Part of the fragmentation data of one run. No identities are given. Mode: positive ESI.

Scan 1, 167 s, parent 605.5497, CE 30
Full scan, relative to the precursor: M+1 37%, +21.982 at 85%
strong (>30%): 605.5470 92.1006 57.0707 71.0864 95.0863 81.0706 69.0706 109.1018 85.1016 67.0551 97.1018 564.6292 83.0863 393.1443
medium (5-30%): 88.8745

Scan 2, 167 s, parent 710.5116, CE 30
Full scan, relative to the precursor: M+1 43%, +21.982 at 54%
strong (>30%): 346.3041 630.5168 266.4707 115.9016 74.1282 52.7002

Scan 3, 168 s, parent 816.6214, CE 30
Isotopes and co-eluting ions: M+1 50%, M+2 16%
strong (>30%): 184.0735
medium (5-30%): 86.0972

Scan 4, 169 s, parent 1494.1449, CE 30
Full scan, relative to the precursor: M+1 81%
strong (>30%): 184.0735
medium (5-30%): 125.0005

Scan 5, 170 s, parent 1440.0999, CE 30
strong (>30%): 184.0734
medium (5-30%): 788.7922 581.0427 1109.6774 583.5750 202.1571 373.4026 465.4253 141.1237

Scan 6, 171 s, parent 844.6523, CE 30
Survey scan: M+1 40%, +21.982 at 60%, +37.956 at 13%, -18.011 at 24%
strong (>30%): 184.0736
medium (5-30%): 86.0971

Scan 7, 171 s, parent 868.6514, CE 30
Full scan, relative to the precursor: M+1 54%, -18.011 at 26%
strong (>30%): 184.0735
medium (5-30%): 92.1017
weak (<5%): 185.0773 86.0971

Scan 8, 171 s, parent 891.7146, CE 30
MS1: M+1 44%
strong (>30%): 184.0735
medium (5-30%): 92.1043 86.0972 264.2700

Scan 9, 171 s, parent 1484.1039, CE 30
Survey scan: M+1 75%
strong (>30%): 184.0736
medium (5-30%): 125.0002

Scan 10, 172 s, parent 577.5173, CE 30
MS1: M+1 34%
strong (>30%): 577.5183 95.0863 57.0707 81.0707 97.1018 71.0863 83.0863 109.1016 69.0709 85.1021 463.7096
medium (5-30%): 182.1568 407.8417 208.1779 138.1659 123.1173

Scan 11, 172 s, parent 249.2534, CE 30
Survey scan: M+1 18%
strong (>30%): 132.1385 118.1231
medium (5-30%): 86.0970

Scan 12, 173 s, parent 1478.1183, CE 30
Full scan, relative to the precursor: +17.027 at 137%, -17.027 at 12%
strong (>30%): 184.0735
medium (5-30%): 125.0002
weak (<5%): 394.9521 151.9929 413.2219

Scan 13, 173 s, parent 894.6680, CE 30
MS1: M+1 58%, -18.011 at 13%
strong (>30%): 184.0735
medium (5-30%): 92.1005 86.0972 125.0004 92.1055

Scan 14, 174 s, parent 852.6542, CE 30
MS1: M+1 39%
strong (>30%): 184.0736
medium (5-30%): 185.0763 327.7653 328.9626 350.1043 89.9088

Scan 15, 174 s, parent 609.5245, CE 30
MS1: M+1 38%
strong (>30%): 92.1029
medium (5-30%): 109.1018 368.2994 474.7730 270.8900 282.3408 238.1285

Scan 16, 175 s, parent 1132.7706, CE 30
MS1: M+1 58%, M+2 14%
strong (>30%): 264.2686 262.2531 92.1053
medium (5-30%): 651.9902 1101.7543 214.1137 133.9004

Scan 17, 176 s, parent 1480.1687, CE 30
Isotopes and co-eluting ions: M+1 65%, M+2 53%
strong (>30%): 184.0735
medium (5-30%): 460.0411 216.9425 182.1315

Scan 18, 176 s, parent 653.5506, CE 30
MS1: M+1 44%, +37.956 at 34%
strong (>30%): 92.1012 92.1075
medium (5-30%): 517.8534 524.3834 462.7628 83.9625 72.8896 301.7325 217.1711

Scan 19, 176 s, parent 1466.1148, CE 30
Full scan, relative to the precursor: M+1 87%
strong (>30%): 184.0736
medium (5-30%): 1078.5079 230.1510 245.1819 873.0568 466.5506 326.2761 143.9280

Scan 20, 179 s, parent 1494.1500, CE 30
strong (>30%): 184.0736
medium (5-30%): 1057.5736 236.0301 790.8833 1122.3348 821.8203 209.7649 111.8604

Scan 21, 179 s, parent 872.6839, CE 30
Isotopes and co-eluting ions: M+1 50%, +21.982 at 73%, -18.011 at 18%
strong (>30%): 184.0735
medium (5-30%): 92.1013
weak (<5%): 562.7431

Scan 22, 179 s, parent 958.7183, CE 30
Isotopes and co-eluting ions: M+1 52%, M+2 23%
strong (>30%): 264.2689 92.1026 250.2536
medium (5-30%): 616.6026 262.2530 310.8835 186.1194 89.0686

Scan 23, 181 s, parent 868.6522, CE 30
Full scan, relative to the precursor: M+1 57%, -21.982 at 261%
strong (>30%): 184.0735
medium (5-30%): 86.0973
weak (<5%): 185.0768

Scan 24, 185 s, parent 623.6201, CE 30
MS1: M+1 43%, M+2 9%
strong (>30%): 59.0613
weak (<5%): 92.1041

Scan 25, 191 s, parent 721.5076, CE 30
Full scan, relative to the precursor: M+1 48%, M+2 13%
strong (>30%): 59.0614
medium (5-30%): 184.0737 92.1057

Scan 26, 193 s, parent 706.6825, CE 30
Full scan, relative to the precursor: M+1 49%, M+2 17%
strong (>30%): 59.0613 184.0735
medium (5-30%): 92.1028

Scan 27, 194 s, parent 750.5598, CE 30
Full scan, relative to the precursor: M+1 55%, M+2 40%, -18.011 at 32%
strong (>30%): 88.1128

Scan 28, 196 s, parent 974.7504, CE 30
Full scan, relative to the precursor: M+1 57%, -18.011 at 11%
strong (>30%): 264.2687
medium (5-30%): 282.2796 252.2683 632.6334
weak (<5%): 92.1005 92.1061

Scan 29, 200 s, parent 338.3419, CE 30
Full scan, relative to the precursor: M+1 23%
strong (>30%): 57.0708 338.3412 83.0861 97.1018 92.1016 135.1171 97.0657 123.1169 77.0237 303.3032 258.9166 114.0922 109.1017 139.9712 68.0270

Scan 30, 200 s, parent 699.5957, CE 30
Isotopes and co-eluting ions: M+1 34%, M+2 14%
strong (>30%): 105.0011 57.0709 59.0613 444.9472 492.7832 128.9497 91.1278

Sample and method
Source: Homo sapiens
Mass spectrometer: Thermo Q Exactive Orbitrap
Method: positive ion mode, C18 reversed phase
Material: melanoma cells
Strain: A375
Extract: methanol
Sample: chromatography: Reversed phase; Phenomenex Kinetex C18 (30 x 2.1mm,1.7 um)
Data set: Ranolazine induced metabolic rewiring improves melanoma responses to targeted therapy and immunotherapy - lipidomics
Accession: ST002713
